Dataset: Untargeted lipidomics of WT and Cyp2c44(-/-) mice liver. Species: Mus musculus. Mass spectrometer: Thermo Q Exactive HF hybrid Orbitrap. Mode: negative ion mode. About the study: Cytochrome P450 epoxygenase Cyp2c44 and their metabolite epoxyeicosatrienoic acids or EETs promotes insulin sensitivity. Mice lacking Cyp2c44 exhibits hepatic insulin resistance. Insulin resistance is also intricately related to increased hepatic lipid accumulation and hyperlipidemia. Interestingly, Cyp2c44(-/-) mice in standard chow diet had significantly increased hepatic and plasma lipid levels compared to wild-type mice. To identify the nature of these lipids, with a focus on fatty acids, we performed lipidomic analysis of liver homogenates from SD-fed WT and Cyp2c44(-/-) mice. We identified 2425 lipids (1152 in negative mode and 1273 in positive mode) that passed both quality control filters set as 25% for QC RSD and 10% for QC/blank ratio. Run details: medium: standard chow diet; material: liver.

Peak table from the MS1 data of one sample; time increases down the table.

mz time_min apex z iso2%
818.523 7.03 7.7e5 1 -
651.448 7.03 7.2e5 - -
509.421 7.03 7.0e5 - -
521.457 7.03 6.7e5 - -
451.380 7.03 6.5e5 1 -
852.503 7.03 6.3e5 1 -
450.336 7.03 6.0e5 - -
479.338 7.03 5.9e5 - -
512.441 7.03 5.5e5 - -
439.307 7.03 5.2e5 - -
483.444 7.03 4.0e5 - -
379.286 7.03 3.9e5 - -
829.507 7.03 3.7e5 - -
633.437 7.03 3.5e5 - -
563.467 7.03 3.3e5 - -
772.477 7.03 3.2e5 - -
858.513 7.03 3.1e5 - -
798.491 7.03 2.8e5 - -
595.459 7.03 2.7e5 - -
575.469 7.03 2.6e5 - -
243.160 7.03 1.8e5 - -
681.424 7.04 9.7e5 1 -
535.437 7.04 9.2e5 1 -
792.483 7.04 8.8e5 1 -
229.108 7.04 6.2e5 - -
367.322 7.04 5.3e5 - -
862.509 7.04 4.5e5 1 -
377.274 7.04 4.4e5 - -
699.433 7.04 4.1e5 - -
483.333 7.04 3.9e5 - -
313.276 7.04 3.7e5 - -
471.334 7.04 3.3e5 - -
881.498 7.06 1.1e6 1 -
826.525 7.06 1.1e6 1 -
872.530 7.06 1.0e6 - -
824.510 7.06 6.4e5 1 -
421.297 7.06 5.8e5 - -
649.541 7.06 4.0e5 - -
656.394 7.06 3.8e5 - -
523.472 7.06 3.5e5 - -
457.318 7.06 3.0e5 - -
437.364 7.06 2.8e5 - -
417.214 7.06 2.7e5 - -
635.489 7.06 2.4e5 - -
319.140 7.06 2.2e5 - -
297.135 7.06 1.9e5 - -
523.437 7.08 1.2e6 1 -
635.417 7.08 1.2e6 1 -
245.103 7.08 1.1e6 - -
595.494 7.08 1.0e6 1 -
649.432 7.08 9.7e5 1 -
828.503 7.08 9.2e5 - -
593.479 7.08 9.1e5 1 -
651.521 7.08 8.2e5 1 -
607.495 7.08 8.1e5 1 -
856.537 7.08 8.0e5 1 -
577.483 7.08 7.8e5 1 -
902.578 7.08 7.6e5 1 -
683.438 7.08 7.0e5 - -
581.479 7.08 7.0e5 1 -
579.499 7.08 6.7e5 1 -
835.511 7.08 6.7e5 - -
637.505 7.08 6.5e5 1 -
667.442 7.08 6.4e5 1 -
419.193 7.08 6.0e5 - -
331.141 7.08 5.8e5 - -
329.161 7.08 5.7e5 - -
681.531 7.08 5.6e5 - -
635.524 7.08 5.5e5 - -
315.146 7.08 5.2e5 - -
834.497 7.08 5.1e5 - -
840.501 7.08 4.9e5 - -
403.198 7.08 4.9e5 - -
803.506 7.08 4.9e5 - -
389.183 7.08 4.9e5 - -
393.265 7.08 4.7e5 - -
653.535 7.08 4.6e5 - -
425.365 7.08 4.6e5 - -
359.172 7.08 4.5e5 - -
417.287 7.08 4.5e5 - -
667.551 7.08 4.4e5 1 -
587.432 7.08 4.4e5 - -
433.209 7.08 4.4e5 - -
387.203 7.08 4.3e5 - -
569.479 7.08 4.3e5 - -
756.482 7.08 4.1e5 1 -
373.188 7.08 4.1e5 - -
317.161 7.08 4.1e5 - -
255.088 7.08 4.1e5 - -
551.434 7.08 4.1e5 - -
361.151 7.08 4.1e5 - -
429.286 7.08 4.0e5 - -
693.567 7.08 3.9e5 - -
709.563 7.08 3.9e5 - -
467.374 7.08 3.9e5 - -
365.270 7.08 3.9e5 - -
621.510 7.08 3.9e5 - -
707.547 7.08 3.6e5 - -
369.302 7.08 3.6e5 - -
723.578 7.08 3.5e5 - -
